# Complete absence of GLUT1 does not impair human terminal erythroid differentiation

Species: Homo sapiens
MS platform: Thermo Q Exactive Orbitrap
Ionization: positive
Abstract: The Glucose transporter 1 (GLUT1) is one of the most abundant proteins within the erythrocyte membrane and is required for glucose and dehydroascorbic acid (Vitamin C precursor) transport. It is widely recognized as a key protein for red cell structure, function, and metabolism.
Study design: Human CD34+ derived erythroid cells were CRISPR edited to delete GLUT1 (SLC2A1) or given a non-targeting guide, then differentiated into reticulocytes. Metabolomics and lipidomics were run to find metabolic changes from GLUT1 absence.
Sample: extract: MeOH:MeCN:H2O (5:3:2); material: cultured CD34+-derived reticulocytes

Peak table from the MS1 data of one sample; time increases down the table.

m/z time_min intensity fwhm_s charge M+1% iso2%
721.383 1.75 1.6e5 2 - - -
171.138 1.75 1.4e5 2 - - -
110.522 1.75 1.1e5 4 - - -
198.076 1.75 1.0e5 4 - - -
170.118 1.75 9.5e4 1 - - -
91.040 1.75 9.2e4 3 - - -
757.501 1.75 8.9e4 2 - - -
462.191 1.75 8.9e4 2 - - -
684.682 1.75 8.4e4 2 - - -
459.257 1.75 4.4e4 2 - - -
841.444 1.76 1.1e5 1 - - -
118.032 1.76 1.0e5 3 - - -
363.238 1.76 7.9e4 3 - - -
377.134 1.76 6.1e4 3 - - -
890.880 1.76 4.8e4 2 - - -
378.139 1.76 4.3e4 3 - - -
151.035 1.76 3.1e4 2 - - -
225.110 1.76 2.5e4 2 - - -
102.092 1.76 7.7e4 4 - - -
890.764 1.76 4.4e4 3 - - -
149.117 1.76 4.2e4 2 - - -
194.081 1.77 2.2e5 1 - - -
90.527 1.77 1.4e5 3 - - -
154.086 1.77 1.2e5 2 - - -
107.086 1.77 1.1e5 2 - - -
251.103 1.77 1.0e5 2 - - -
76.040 1.77 7.5e4 3 - - -
99.014 1.77 6.9e4 3 - - -
171.099 1.77 5.2e4 2 - - -
227.128 1.77 4.9e4 5 - - -
202.126 1.77 3.9e4 2 - - -
209.078 1.77 3.9e4 2 - - -
281.174 1.77 3.7e4 6 - - -
125.060 1.77 3.6e4 9 - - -
139.075 1.77 3.3e4 8 - - -
372.101 1.77 2.3e4 6 - - -
385.219 1.78 2.2e5 3 1 17 -
377.045 1.78 1.4e5 2 - - -
110.522 1.78 1.3e5 3 - - -
301.118 1.78 1.3e5 4 - - -
94.046 1.78 1.2e5 9 - - -
102.034 1.78 1.1e5 8 - - -
246.021 1.78 1.1e5 2 - - -
111.081 1.78 8.6e4 8 - - -
183.102 1.78 8.5e4 7 - - -
257.168 1.78 7.4e4 3 - - -
302.102 1.78 7.1e4 2 - - -
319.129 1.78 7.0e4 2 - - -
470.131 1.78 6.7e4 2 - - -
255.120 1.78 5.7e4 3 - - -
255.157 1.78 3.3e4 2 - - -
124.076 1.78 2.2e5 2 - - -
116.107 1.78 5.2e4 6 - - -
169.086 1.79 6.0e4 6 - - -
91.007 1.79 4.0e4 8 - - -
110.009 1.79 3.2e4 6 - - -
194.117 1.79 3.1e4 9 - - -
116.962 1.79 2.4e4 7 - - -
295.151 1.79 2.4e4 3 - - -
496.339 1.79 2.4e5 7 1 25 -
171.530 1.79 2.2e5 1 - - -
342.053 1.79 2.2e5 1 - - -
259.037 1.79 2.0e5 1 - - -
300.043 1.79 1.9e5 1 - - -
337.003 1.79 1.7e5 2 - - -
469.123 1.79 1.7e5 2 2 41 -
380.256 1.79 1.7e5 16 - - -
81.521 1.79 1.6e5 6 - - -
441.246 1.79 1.6e5 1 - - -
570.247 1.79 1.5e5 1 - - -
68.994 1.79 1.5e5 7 - - -
117.058 1.79 1.4e5 1 - - -
211.086 1.79 1.4e5 1 - - -
112.967 1.79 1.2e5 9 - - -
142.065 1.79 1.2e5 1 - - -
90.009 1.79 1.1e5 5 - - -
143.073 1.79 1.1e5 1 - - -
569.108 1.79 1.1e5 1 - - -
172.530 1.79 1.1e5 1 - - -
172.133 1.79 1.0e5 1 - - -
230.081 1.79 9.5e4 1 - - -
88.510 1.79 9.5e4 8 - - -
111.969 1.79 9.5e4 10 - - -
261.033 1.79 8.4e4 1 - - -
123.081 1.79 8.2e4 7 - - -
300.064 1.79 8.2e4 2 - - -
113.060 1.79 7.9e4 3 - - -
196.060 1.79 7.6e4 1 - - -
153.091 1.79 7.4e4 7 - - -
171.969 1.79 7.2e4 1 - - -
73.533 1.79 6.8e4 6 - - -
129.091 1.79 6.7e4 5 - - -
347.032 1.79 6.7e4 1 - - -
339.001 1.79 6.6e4 2 - - -
307.045 1.79 6.2e4 2 - - -
137.987 1.79 5.9e4 3 - - -
261.087 1.79 5.9e4 5 - - -
91.009 1.79 5.8e4 6 - - -
344.053 1.79 5.8e4 1 - - -
165.983 1.79 5.5e4 10 - - -
138.980 1.79 5.0e4 7 - - -
151.075 1.79 4.7e4 3 - - -
267.120 1.79 4.4e4 4 - - -
518.321 1.79 4.4e4 7 - - -
392.287 1.79 4.0e4 13 - - -
179.106 1.79 3.9e4 8 - - -
88.076 1.79 3.8e4 6 - - -
209.115 1.79 3.7e4 6 - - -
554.176 1.79 3.7e4 3 - - -
109.065 1.79 3.6e4 9 - - -
181.122 1.79 3.6e4 12 - - -
167.143 1.79 3.5e4 9 - - -
230.140 1.79 3.4e4 11 - - -
185.153 1.79 3.4e4 7 - - -
123.044 1.80 7.3e4 1 - - -
127.076 1.80 6.6e4 4 - - -
155.070 1.80 6.4e4 3 - - -
358.985 1.80 6.4e4 2 - - -
112.520 1.80 5.5e4 3 - - -
369.014 1.80 4.9e4 1 - - -
890.703 1.80 4.7e4 3 - - -
474.675 1.80 4.7e4 3 - - -
149.132 1.80 4.4e4 12 - - -
149.988 1.80 4.0e4 7 - - -
86.061 1.80 3.5e4 6 - - -
139.963 1.80 3.4e4 8 - - -
463.130 1.80 3.1e4 8 - - -
136.062 1.80 3.0e4 5 - - -
142.111 1.80 2.9e4 13 - - -
445.120 1.80 2.7e4 9 - - -
273.167 1.81 1.6e5 2 - - -
251.185 1.81 1.5e5 1 - - -
223.180 1.81 3.5e4 4 - - -
125.964 1.81 3.2e4 8 - - -
360.985 1.81 3.2e4 3 - - -
91.058 1.81 2.5e4 6 - - -
81.071 1.81 1.6e5 2 - - -
391.149 1.81 1.1e5 1 - - -
171.102 1.81 9.0e4 3 - - -
80.050 1.81 8.6e4 17 - - -
333.144 1.81 6.0e4 3 - - -
441.279 1.81 5.3e4 2 - - -
253.141 1.81 4.8e4 8 - - -
155.994 1.81 4.4e4 10 - - -
123.041 1.81 4.4e4 9 - - -
255.058 1.81 2.9e4 4 - - -
133.975 1.81 2.5e4 5 - - -
199.988 1.81 2.5e4 6 - - -
303.058 1.81 2.4e4 3 - - -
135.080 1.81 2.3e4 7 - - -
223.169 1.81 2.2e4 2 - - -
119.090 1.81 2.2e4 8 - - -
101.011 1.81 1.9e4 2 - - -
95.086 1.82 9.7e4 6 - - -
198.149 1.82 8.5e4 1 - - -
313.162 1.82 8.5e4 2 - - -
135.117 1.82 5.1e4 15 - - -
213.983 1.82 3.7e4 10 - - -
445.277 1.82 3.6e4 2 - - -
152.016 1.82 3.6e4 2 - - -
217.956 1.82 2.3e4 5 - - -
82.066 1.82 2.1e4 3 - - -
213.112 1.82 2.0e4 2 - - -
269.135 1.83 1.1e5 2 - - -
229.143 1.83 8.6e4 2 - - -
222.076 1.83 8.3e4 2 - - -
99.014 1.83 8.1e4 3 - - -
112.520 1.83 7.8e4 2 - - -
152.995 1.83 6.4e4 10 - - -
153.055 1.83 4.2e4 2 - - -
309.167 1.83 4.0e4 4 - - -
187.096 1.83 3.0e4 2 - - -
100.012 1.83 2.9e4 11 - - -
119.014 1.83 2.6e4 7 - - -
161.969 1.83 2.5e4 6 - - -
118.968 1.83 2.5e4 7 - - -
299.148 1.83 2.5e4 2 - - -
101.060 1.83 2.2e4 4 - - -
140.985 1.83 2.0e4 7 - - -
93.070 1.83 2.0e4 3 - - -
92.007 1.83 1.8e4 5 - - -
172.956 1.83 2.4e5 11 - - -
111.522 1.83 2.4e5 8 - - -
110.522 1.83 2.0e5 9 - - -
117.960 1.83 2.0e5 9 - - -
109.522 1.83 1.8e5 8 - - -
113.017 1.83 1.5e5 8 - - -
184.058 1.83 1.4e5 9 - - -
143.959 1.83 1.3e5 9 - - -
138.995 1.83 1.3e5 11 - - -
116.972 1.83 1.3e5 9 - - -
89.009 1.83 1.0e5 9 - - -
140.951 1.83 8.6e4 8 - - -
98.014 1.83 8.1e4 11 - - -
75.027 1.83 8.1e4 2 - - -
100.014 1.83 8.0e4 6 - - -
98.962 1.83 8.0e4 8 - - -
169.052 1.83 7.6e4 2 - - -
339.141 1.83 7.2e4 2 - - -
79.000 1.83 6.9e4 7 - - -
291.195 1.83 6.8e4 4 - - -
265.035 1.83 6.7e4 1 - - -
248.059 1.83 6.4e4 1 - - -
227.164 1.83 6.3e4 5 - - -
267.157 1.83 6.0e4 8 - - -
145.954 1.83 5.6e4 8 - - -
92.504 1.83 5.5e4 7 - - -
209.153 1.83 5.4e4 7 - - -
165.091 1.83 5.3e4 8 - - -
130.522 1.83 4.9e4 11 - - -
69.995 1.83 4.8e4 8 - - -
309.205 1.83 4.8e4 6 - - -
334.185 1.83 4.7e4 2 - - -
125.972 1.83 3.7e4 7 - - -
140.962 1.83 3.6e4 9 - - -
110.519 1.83 3.5e4 10 - - -
137.964 1.83 3.0e4 9 - - -
180.990 1.83 2.9e4 9 - - -
79.997 1.83 2.8e4 4 - - -
167.998 1.83 2.5e4 7 - - -
202.126 1.83 2.4e4 8 - - -
96.515 1.83 2.3e4 6 - - -
142.987 1.83 2.2e4 7 - - -
111.985 1.83 2.2e4 8 - - -
136.021 1.83 2.1e4 3 - - -
383.258 1.83 2.1e4 4 - - -
174.040 1.84 2.2e5 2 - - -
192.050 1.84 2.0e5 2 - - -
199.169 1.84 1.4e5 3 - - -
168.055 1.84 1.1e5 2 - - -
133.014 1.84 1.1e5 2 - - -
111.519 1.84 1.0e5 10 - - -
133.930 1.84 9.4e4 8 - - -
174.953 1.84 9.2e4 12 - - -
125.096 1.84 8.5e4 8 - - -
345.227 1.84 8.0e4 3 - - -
140.996 1.84 6.7e4 9 - - -
239.161 1.84 6.0e4 2 - - -
169.035 1.84 6.0e4 2 - - -
97.969 1.84 5.2e4 10 - - -
135.926 1.84 2.7e4 7 - - -
70.992 1.84 2.1e4 4 - - -
119.957 1.84 1.9e4 4 - - -
188.978 1.84 1.7e4 2 - - -
240.086 1.85 2.2e5 2 - - -
169.122 1.85 1.3e5 2 - - -
242.102 1.85 9.8e4 2 - - -
184.097 1.85 6.9e4 2 - - -
461.125 1.85 3.8e4 2 - - -
283.030 1.85 3.0e4 2 - - -
142.991 1.85 2.7e4 7 - - -
170.961 1.85 2.0e4 8 - - -
309.227 1.85 1.2e5 2 - - -
195.099 1.85 5.9e4 2 - - -
131.118 1.85 4.7e4 14 - - -
101.509 1.85 4.7e4 9 - - -
140.991 1.85 4.5e4 7 - - -
197.117 1.85 4.4e4 4 - - -
331.209 1.85 3.7e4 2 - - -
215.984 1.85 3.4e4 7 - - -
226.012 1.85 2.6e4 7 - - -
196.017 1.85 2.6e4 9 - - -
552.329 1.85 2.3e4 2 - - -
156.042 1.85 2.2e4 6 - - -
245.047 1.86 2.4e5 2 - - -
145.122 1.86 2.3e5 2 - - -
118.065 1.86 2.1e5 2 - - -
166.086 1.86 1.9e5 3 - - -
107.071 1.86 1.4e5 2 - - -
158.986 1.86 1.3e5 8 - - -
67.055 1.86 1.3e5 2 - - -
528.237 1.86 1.3e5 2 - - -
247.047 1.86 1.1e5 2 - - -
142.051 1.86 1.1e5 1 - - -
212.164 1.86 9.2e4 2 - - -
217.107 1.86 7.6e4 2 - - -
143.981 1.86 6.3e4 8 - - -
178.991 1.86 5.9e4 12 - - -
153.993 1.86 5.0e4 9 - - -
193.122 1.86 3.1e4 10 - - -
371.240 1.86 2.7e4 2 - - -
142.984 1.86 2.1e4 6 - - -
180.065 1.86 1.1e5 2 - - -
89.060 1.86 7.8e4 2 - - -
331.128 1.86 6.3e4 2 - - -
162.055 1.86 3.7e4 2 - - -
207.099 1.86 3.4e4 2 - - -
251.125 1.86 3.0e4 8 - - -
538.386 1.86 2.5e4 6 - - -
237.110 1.86 2.4e4 2 - - -
311.221 1.86 2.0e4 15 - - -
283.152 1.86 2.0e4 4 - - -
554.176 1.86 1.8e4 8 - - -
317.113 1.86 1.7e4 2 - - -
215.128 1.86 1.7e4 4 - - -
259.016 1.87 2.3e5 2 - - -
174.957 1.87 1.7e5 8 - - -
217.990 1.87 1.7e5 2 - - -
255.112 1.87 1.6e5 2 - - -
367.209 1.87 1.5e5 2 - - -
140.068 1.87 1.4e5 8 - - -
327.216 1.87 1.2e5 2 - - -
196.097 1.87 1.2e5 3 - - -
263.012 1.87 1.0e5 2 - - -
182.962 1.87 9.6e4 14 - - -
256.097 1.87 8.0e4 2 - - -
211.169 1.87 7.8e4 2 - - -
176.952 1.87 6.7e4 8 - - -
207.159 1.87 5.6e4 2 - - -
251.162 1.87 4.9e4 2 - - -
108.023 1.87 4.4e4 10 - - -
193.159 1.87 4.3e4 2 - - -
152.016 1.87 4.0e4 3 - - -
313.237 1.87 3.9e4 3 - - -
88.005 1.87 3.1e4 7 - - -
349.258 1.87 2.7e4 2 - - -
397.238 1.87 2.6e4 10 - - -
108.518 1.87 2.5e4 8 - - -
307.151 1.87 2.4e4 4 - - -
159.065 1.88 1.6e5 2 - - -
528.179 1.88 1.5e5 2 1 25 -
236.113 1.88 1.0e5 2 - - -
165.991 1.88 9.5e4 8 - - -
353.116 1.88 9.4e4 3 - - -
149.060 1.88 8.2e4 2 - - -
167.107 1.88 6.5e4 10 - - -
99.014 1.88 6.1e4 5 - - -
135.003 1.88 2.7e4 10 - - -
213.185 1.88 2.7e4 6 - - -
124.956 1.88 2.5e4 8 - - -
223.132 1.88 2.4e4 7 - - -
413.266 1.88 1.8e4 5 - - -
195.102 1.89 2.3e5 1 - - -
213.112 1.89 1.9e5 2 - - -
235.094 1.89 1.9e5 1 - - -
223.988 1.89 1.9e5 13 - - -
267.122 1.89 1.9e5 2 - - -
216.196 1.89 1.8e5 1 - - -
131.534 1.89 1.5e5 8 - - -
149.096 1.89 1.3e5 2 - - -
186.981 1.89 1.2e5 9 - - -
217.081 1.89 8.5e4 3 - - -
181.014 1.89 7.8e4 8 - - -
268.063 1.89 5.9e4 2 - - -
323.185 1.89 5.4e4 2 - - -
132.531 1.89 5.4e4 7 - - -
121.101 1.89 4.9e4 9 - - -
143.107 1.89 4.9e4 6 - - -
270.063 1.89 4.8e4 2 - - -
195.993 1.89 4.8e4 11 - - -
114.017 1.89 4.4e4 7 - - -
167.986 1.89 3.9e4 9 - - -
812.544 1.89 3.7e4 15 - - -
209.013 1.89 3.5e4 7 - - -
181.159 1.89 3.3e4 4 - - -
163.148 1.89 2.7e4 7 - - -
124.965 1.89 2.6e4 6 - - -
101.012 1.89 2.3e4 4 - - -
207.138 1.89 2.1e4 11 - - -
249.148 1.89 2.0e4 5 - - -
130.533 1.89 1.8e4 6 - - -
478.329 1.89 1.7e4 4 - - -
188.978 1.89 1.6e4 2 - - -
357.088 1.89 2.1e5 2 - - -
145.104 1.89 1.3e5 11 - - -
155.107 1.89 1.0e5 4 - - -
200.164 1.89 1.0e5 2 - - -
207.017 1.89 8.1e4 8 - - -
163.115 1.89 7.8e4 10 - - -
183.138 1.89 5.6e4 4 - - -
225.112 1.89 5.3e4 2 - - -
198.185 1.89 5.2e4 2 - - -
222.146 1.89 4.8e4 2 - - -
382.271 1.89 4.7e4 12 - - -
178.949 1.89 3.3e4 8 - - -
165.127 1.89 3.2e4 7 - - -
466.329 1.89 2.9e4 4 - - -
357.245 1.89 2.7e4 10 - - -
127.094 1.89 2.6e4 10 - - -
147.117 1.89 2.2e4 12 - - -
199.132 1.89 2.2e4 3 - - -
190.967 1.89 2.1e4 11 - - -
245.211 1.89 2.0e4 4 - - -
354.932 1.89 1.9e4 8 - - -
687.215 1.89 1.8e4 2 - - -
290.269 1.90 1.4e5 2 - - -
318.300 1.90 1.2e5 2 - - -
301.285 1.90 1.2e5 1 - - -
285.290 1.90 1.1e5 2 - - -
207.124 1.90 8.3e4 2 - - -
139.112 1.90 6.4e4 7 - - -
195.114 1.90 6.2e4 2 - - -
205.017 1.90 5.2e4 10 - - -
362.217 1.90 5.2e4 2 - - -
200.996 1.90 5.2e4 12 - - -
480.344 1.90 5.0e4 3 - - -
337.116 1.90 4.2e4 6 - - -
183.010 1.90 3.3e4 7 - - -
347.160 1.90 2.7e4 2 - - -
289.201 1.90 2.6e4 6 - - -
